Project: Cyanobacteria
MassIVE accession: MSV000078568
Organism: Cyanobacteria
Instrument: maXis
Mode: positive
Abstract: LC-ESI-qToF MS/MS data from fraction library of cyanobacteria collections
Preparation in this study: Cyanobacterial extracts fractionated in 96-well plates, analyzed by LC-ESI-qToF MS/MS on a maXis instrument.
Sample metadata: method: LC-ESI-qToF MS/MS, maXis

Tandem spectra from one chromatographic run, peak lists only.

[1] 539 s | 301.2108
intermediate, 5-30% at m/z 97.064	111.114	220.214	237.205	240.241	241.241	257.248	258.248	259.257	276.261	299.273.
dominant, >30% at m/z 301.210.

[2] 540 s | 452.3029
intermediate, 5-30% at m/z 156.103	173.982	210.107	212.204	316.220	321.733	322.726	327.708	349.362	385.300	390.695	413.133	413.238	424.218	437.233	449.308	449.432.
dominant, >30% at m/z 452.302.

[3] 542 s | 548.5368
intermediate, 5-30% at m/z 165.939	353.216	435.247	448.254	461.233	464.218	507.221	519.006	520.246	522.227	534.259.
dominant, >30% at m/z 447.226	463.210	507.275	521.258	522.293	545.418	546.417.

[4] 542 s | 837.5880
intermediate, 5-30% at m/z 90.974	226.951	236.149	271.105	288.928	305.190	330.911	369.301	555.233	567.034	583.252	615.512	628.357	628.462	644.434	703.594	758.309.
dominant, >30% at m/z 837.587.

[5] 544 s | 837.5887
intermediate, 5-30% at m/z 226.955	228.950	267.138	312.187	357.278	424.209	430.914	495.097	566.899	613.390	630.484	702.855	770.857	774.386	782.655	834.572	835.559.
dominant, >30% at m/z 837.587.

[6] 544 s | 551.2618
intermediate, 5-30% at m/z 137.135	237.257	384.254	420.238	421.238	433.208	447.185	447.223	461.198	463.249	477.226	491.203	503.237	504.249	521.249.
dominant, >30% at m/z 476.220	549.249	551.265.

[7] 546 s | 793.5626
intermediate, 5-30% at m/z 204.169	216.098	226.963	235.177	246.228	290.198	315.689	484.074	504.767	540.327	558.356	579.226	591.263	593.259	628.570	682.682	791.668.
dominant, >30% at m/z 793.562.

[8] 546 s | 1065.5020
minor, <5% at m/z 537.276.
intermediate, 5-30% at m/z 533.254	534.256	536.273.
dominant, >30% at m/z 535.270.

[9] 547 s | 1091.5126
minor, <5% at m/z 285.060	338.265	513.267	534.251	557.151	561.507	562.276	573.223	579.223	895.147	988.529	1063.807	1065.691.
intermediate, 5-30% at m/z 535.264	559.264	1091.512.
dominant, >30% at m/z 557.252	558.253.

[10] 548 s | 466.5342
minor, <5% at m/z 154.046	163.078	213.028	226.951	227.122	242.203	242.279	247.000	269.322	271.318	336.178	339.192	340.766	425.296	428.351	447.800	462.290.
dominant, >30% at m/z 466.532.

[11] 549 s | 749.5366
minor, <5% at m/z 95.086	532.307	551.258	571.478	590.495.
intermediate, 5-30% at m/z 135.117	277.208	467.547	469.318	495.295	497.304	534.315	575.186	646.315	709.382	710.375	711.366.
dominant, >30% at m/z 749.536.

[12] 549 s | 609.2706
intermediate, 5-30% at m/z 435.214	447.218	460.221	463.211	477.223	478.230	479.239	521.212	533.252	535.223	535.261	536.263	551.265	552.261	589.378.
dominant, >30% at m/z 550.258	607.290	609.268.
